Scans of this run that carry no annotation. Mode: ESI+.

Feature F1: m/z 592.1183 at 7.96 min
BEGIN PEAKS
123.067 / 0.066
235.012 / 0.053
239.996 / 0.032
252.969 / 0.046
254.984 / 0.042
267.992 / 0.267
268.996 / 0.056
269.988 / 0.031
286.956 / 1.000
287.958 / 0.126
288.952 / 0.112
291.145 / 0.486
292.148 / 0.074
301.979 / 0.236
302.983 / 0.037
303.145 / 0.112
315.145 / 0.099
592.116 / 0.870
END PEAKS

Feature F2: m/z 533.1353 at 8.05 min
BEGIN PEAKS
439.127 / 0.045
440.128 / 0.013
451.142 / 0.016
455.085 / 0.011
457.082 / 0.081
458.085 / 0.021
459.078 / 0.009
469.101 / 0.013
470.107 / 0.010
471.103 / 0.014
472.106 / 0.018
473.042 / 0.009
473.077 / 0.013
475.094 / 0.031
484.123 / 0.009
485.130 / 0.122
486.135 / 0.031
487.093 / 0.015
487.128 / 0.015
488.066 / 0.010
489.108 / 0.017
499.091 / 0.019
500.098 / 0.015
503.087 / 0.273
504.091 / 0.068
505.085 / 0.029
517.103 / 0.085
518.108 / 0.046
519.107 / 0.016
533.134 / 1.000
END PEAKS

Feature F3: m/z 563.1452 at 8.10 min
BEGIN PEAKS
181.086 / 0.839
182.089 / 0.091
232.097 / 0.163
300.029 / 0.171
301.031 / 0.028
315.036 / 0.033
332.994 / 0.050
348.017 / 0.040
363.040 / 0.899
364.043 / 0.183
365.037 / 0.099
517.103 / 0.029
531.119 / 0.143
532.122 / 0.042
533.102 / 0.043
563.145 / 1.000
END PEAKS

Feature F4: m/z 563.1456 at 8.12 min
BEGIN PEAKS
181.086 / 0.611
182.089 / 0.069
232.097 / 0.127
300.029 / 0.145
301.032 / 0.022
315.037 / 0.026
332.993 / 0.042
348.017 / 0.034
363.040 / 0.701
364.043 / 0.156
365.037 / 0.085
501.073 / 0.025
517.104 / 0.029
531.119 / 0.142
532.123 / 0.041
533.104 / 0.044
563.145 / 1.000
END PEAKS

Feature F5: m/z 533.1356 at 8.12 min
BEGIN PEAKS
457.084 / 0.072
485.132 / 0.111
503.087 / 0.179
504.091 / 0.066
517.104 / 0.061
518.108 / 0.049
533.134 / 1.000
END PEAKS

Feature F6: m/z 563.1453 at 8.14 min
BEGIN PEAKS
181.086 / 0.585
182.089 / 0.069
232.097 / 0.129
300.029 / 0.143
301.031 / 0.022
315.037 / 0.027
332.993 / 0.044
348.017 / 0.033
363.040 / 0.698
364.043 / 0.152
365.037 / 0.085
501.072 / 0.026
517.104 / 0.030
531.120 / 0.142
532.122 / 0.041
533.105 / 0.044
563.145 / 1.000
END PEAKS

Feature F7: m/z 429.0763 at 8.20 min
BEGIN PEAKS
123.026 / 0.043
123.117 / 0.085
140.144 / 0.043
169.076 / 1.000
170.079 / 0.141
199.024 / 0.406
200.028 / 0.048
211.996 / 0.262
213.003 / 0.085
227.019 / 0.237
245.983 / 0.186
261.007 / 0.630
262.009 / 0.093
263.003 / 0.068
427.281 / 0.292
429.076 / 0.290
END PEAKS

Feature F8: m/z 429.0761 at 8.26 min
BEGIN PEAKS
169.076 / 1.000
170.079 / 0.111
171.029 / 0.037
199.024 / 0.371
200.028 / 0.032
211.996 / 0.216
213.003 / 0.080
214.010 / 0.036
227.019 / 0.221
228.023 / 0.034
245.984 / 0.172
261.007 / 0.589
262.009 / 0.072
263.003 / 0.046
429.076 / 0.235
END PEAKS

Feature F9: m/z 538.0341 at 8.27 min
BEGIN PEAKS
199.024 / 0.305
211.996 / 0.141
227.019 / 0.261
245.985 / 0.079
261.007 / 1.000
262.010 / 0.107
263.004 / 0.093
538.034 / 0.165
END PEAKS

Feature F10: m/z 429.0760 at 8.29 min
BEGIN PEAKS
169.076 / 1.000
170.079 / 0.111
171.029 / 0.046
199.025 / 0.400
200.027 / 0.038
211.996 / 0.200
213.001 / 0.077
227.019 / 0.247
245.984 / 0.155
261.007 / 0.562
262.010 / 0.059
263.002 / 0.063
427.278 / 0.034
429.074 / 0.252
END PEAKS

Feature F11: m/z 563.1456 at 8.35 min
BEGIN PEAKS
181.086 / 1.000
182.089 / 0.094
232.096 / 0.158
300.029 / 0.134
301.031 / 0.031
332.992 / 0.036
363.040 / 0.680
364.042 / 0.131
365.037 / 0.079
531.118 / 0.091
563.144 / 0.654
END PEAKS

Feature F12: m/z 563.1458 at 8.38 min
BEGIN PEAKS
181.086 / 1.000
182.089 / 0.082
232.097 / 0.134
300.029 / 0.116
315.034 / 0.033
332.992 / 0.043
363.040 / 0.671
364.043 / 0.123
365.038 / 0.063
531.121 / 0.082
563.144 / 0.635
END PEAKS

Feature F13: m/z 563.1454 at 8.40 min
BEGIN PEAKS
181.086 / 0.942
182.090 / 0.070
232.097 / 0.178
300.029 / 0.165
332.993 / 0.043
348.016 / 0.037
363.040 / 0.655
364.043 / 0.133
365.037 / 0.081
531.122 / 0.113
563.143 / 1.000
END PEAKS

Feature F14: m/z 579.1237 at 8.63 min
BEGIN PEAKS
181.086 / 0.070
363.040 / 0.073
499.147 / 0.171
500.149 / 0.043
517.104 / 0.717
518.106 / 0.190
519.102 / 0.106
532.128 / 0.051
579.120 / 1.000
END PEAKS

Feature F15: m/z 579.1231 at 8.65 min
BEGIN PEAKS
181.086 / 0.110
363.040 / 0.094
484.124 / 0.034
499.146 / 0.176
500.151 / 0.054
502.079 / 0.030
517.103 / 1.000
518.105 / 0.270
519.101 / 0.122
532.125 / 0.079
579.120 / 0.926
END PEAKS

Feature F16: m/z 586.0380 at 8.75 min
BEGIN PEAKS
245.036 / 0.099
246.043 / 0.047
247.052 / 0.054
262.040 / 0.091
265.009 / 0.176
277.008 / 0.209
280.032 / 0.675
281.035 / 0.084
292.033 / 1.000
293.035 / 0.147
294.029 / 0.061
310.043 / 0.149
END PEAKS

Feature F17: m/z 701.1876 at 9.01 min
BEGIN PEAKS
409.025 / 0.061
409.162 / 1.000
410.165 / 0.244
699.160 / 0.146
END PEAKS

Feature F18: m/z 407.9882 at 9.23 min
BEGIN PEAKS
106.998 / 1.000
108.994 / 0.054
240.969 / 0.047
250.000 / 0.037
255.992 / 0.583
256.995 / 0.099
257.988 / 0.052
267.992 / 0.143
282.007 / 0.049
283.987 / 0.299
298.957 / 0.037
299.964 / 0.716
300.968 / 0.095
301.960 / 0.061
301.998 / 0.236
314.988 / 0.105
327.959 / 0.214
328.961 / 0.056
342.983 / 0.104
345.970 / 0.333
346.971 / 0.045
359.985 / 0.079
360.993 / 0.965
361.996 / 0.199
362.991 / 0.088
END PEAKS

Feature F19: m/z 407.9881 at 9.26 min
BEGIN PEAKS
106.998 / 0.792
108.995 / 0.052
240.968 / 0.050
249.997 / 0.039
255.991 / 0.592
256.992 / 0.094
267.993 / 0.114
283.986 / 0.259
299.964 / 0.598
300.968 / 0.109
301.960 / 0.046
301.997 / 0.230
314.988 / 0.101
327.958 / 0.179
342.981 / 0.090
345.969 / 0.260
359.984 / 0.068
360.993 / 1.000
361.993 / 0.138
362.990 / 0.089
END PEAKS

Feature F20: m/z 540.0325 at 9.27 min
BEGIN PEAKS
240.014 / 0.042
265.009 / 0.119
280.032 / 1.000
281.034 / 0.145
540.031 / 0.233
END PEAKS

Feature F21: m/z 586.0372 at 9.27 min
BEGIN PEAKS
216.122 / 0.073
245.036 / 0.051
249.024 / 0.038
262.039 / 0.047
265.009 / 0.121
277.008 / 0.154
280.032 / 0.558
281.033 / 0.079
292.032 / 1.000
293.033 / 0.137
294.026 / 0.074
310.042 / 0.071
586.036 / 0.081
END PEAKS

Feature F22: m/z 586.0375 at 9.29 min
BEGIN PEAKS
216.124 / 0.036
245.035 / 0.039
247.050 / 0.046
262.038 / 0.057
265.008 / 0.159
277.009 / 0.171
280.032 / 0.545
281.035 / 0.057
282.028 / 0.042
292.032 / 1.000
293.035 / 0.181
294.029 / 0.047
310.043 / 0.080
586.038 / 0.065
END PEAKS

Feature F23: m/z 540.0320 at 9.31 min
BEGIN PEAKS
265.010 / 0.167
280.032 / 1.000
281.032 / 0.136
282.029 / 0.055
497.011 / 0.052
540.032 / 0.323
END PEAKS

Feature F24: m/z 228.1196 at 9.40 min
BEGIN PEAKS
140.038 / 0.198
158.048 / 0.127
208.107 / 0.301
217.113 / 1.000
END PEAKS

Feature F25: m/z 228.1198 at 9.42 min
BEGIN PEAKS
140.038 / 0.188
158.049 / 0.162
192.088 / 0.130
208.108 / 0.475
217.114 / 1.000
END PEAKS

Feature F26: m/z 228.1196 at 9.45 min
BEGIN PEAKS
140.039 / 0.213
158.049 / 0.155
192.091 / 0.130
208.108 / 0.456
217.113 / 1.000
END PEAKS

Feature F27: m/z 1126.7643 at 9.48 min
BEGIN PEAKS
376.259 / 1.000
377.262 / 0.227
751.510 / 0.247
752.513 / 0.122
END PEAKS

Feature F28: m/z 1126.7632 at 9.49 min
BEGIN PEAKS
376.259 / 1.000
377.262 / 0.220
751.509 / 0.234
752.513 / 0.106
END PEAKS

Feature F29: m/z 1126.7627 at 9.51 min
BEGIN PEAKS
376.259 / 1.000
377.262 / 0.237
751.509 / 0.177
752.513 / 0.083
END PEAKS

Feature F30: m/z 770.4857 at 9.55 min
BEGIN PEAKS
376.259 / 0.055
398.241 / 1.000
399.244 / 0.183
END PEAKS

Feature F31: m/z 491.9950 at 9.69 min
BEGIN PEAKS
181.030 / 0.092
215.019 / 0.597
280.991 / 1.000
END PEAKS

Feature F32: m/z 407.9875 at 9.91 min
BEGIN PEAKS
106.998 / 1.000
208.996 / 0.058
222.005 / 0.132
255.992 / 0.395
256.995 / 0.047
265.978 / 0.050
267.992 / 0.054
279.989 / 0.040
281.000 / 0.132
282.007 / 0.147
298.954 / 0.048
299.963 / 0.258
300.965 / 0.045
301.996 / 0.168
313.979 / 0.148
314.987 / 0.086
315.995 / 0.066
327.958 / 0.064
342.981 / 0.068
359.984 / 0.441
360.991 / 0.264
END PEAKS

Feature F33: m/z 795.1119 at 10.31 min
BEGIN PEAKS
256.976 / 0.034
276.948 / 1.000
277.950 / 0.119
278.943 / 0.104
291.145 / 0.032
410.984 / 0.042
504.977 / 0.048
795.112 / 0.271
END PEAKS

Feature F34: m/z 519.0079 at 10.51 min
BEGIN PEAKS
199.024 / 0.351
200.027 / 0.040
211.995 / 0.145
213.003 / 0.085
214.012 / 0.047
227.019 / 0.258
228.022 / 0.032
245.984 / 0.151
261.006 / 1.000
262.009 / 0.142
263.002 / 0.089
331.010 / 0.037
409.980 / 0.121
425.000 / 0.041
452.996 / 0.032
471.004 / 0.090
END PEAKS

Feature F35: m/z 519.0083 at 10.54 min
BEGIN PEAKS
199.025 / 0.292
211.996 / 0.116
213.002 / 0.046
227.019 / 0.214
228.022 / 0.030
245.983 / 0.076
261.007 / 1.000
262.010 / 0.132
263.003 / 0.076
331.011 / 0.034
390.974 / 0.035
409.977 / 0.084
425.002 / 0.032
452.996 / 0.035
471.005 / 0.099
END PEAKS

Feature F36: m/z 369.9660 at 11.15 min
BEGIN PEAKS
83.049 / 0.044
313.120 / 0.042
369.966 / 1.000
END PEAKS

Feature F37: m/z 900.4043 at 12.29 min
BEGIN PEAKS
181.086 / 0.121
232.097 / 0.029
300.029 / 0.063
363.040 / 0.075
531.118 / 0.372
532.120 / 0.096
533.115 / 0.042
900.405 / 1.000
END PEAKS

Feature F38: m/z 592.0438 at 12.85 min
BEGIN PEAKS
199.025 / 0.187
211.995 / 0.088
213.003 / 0.048
227.018 / 0.204
245.983 / 0.094
261.006 / 1.000
262.008 / 0.123
263.003 / 0.105
END PEAKS

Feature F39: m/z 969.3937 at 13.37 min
BEGIN PEAKS
453.174 / 0.045
969.392 / 1.000
END PEAKS

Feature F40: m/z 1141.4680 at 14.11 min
BEGIN PEAKS
1141.467 / 1.000
END PEAKS

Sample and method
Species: Burkholderia
MS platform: impact
Extract: ethyl acetate
Strain: Burkholderia cenocepacia J2315
Time: 24 h
Medium: LB
Project: Burkholderia trimethoprim LB
Keywords: Burkholderia, Trimethoprim
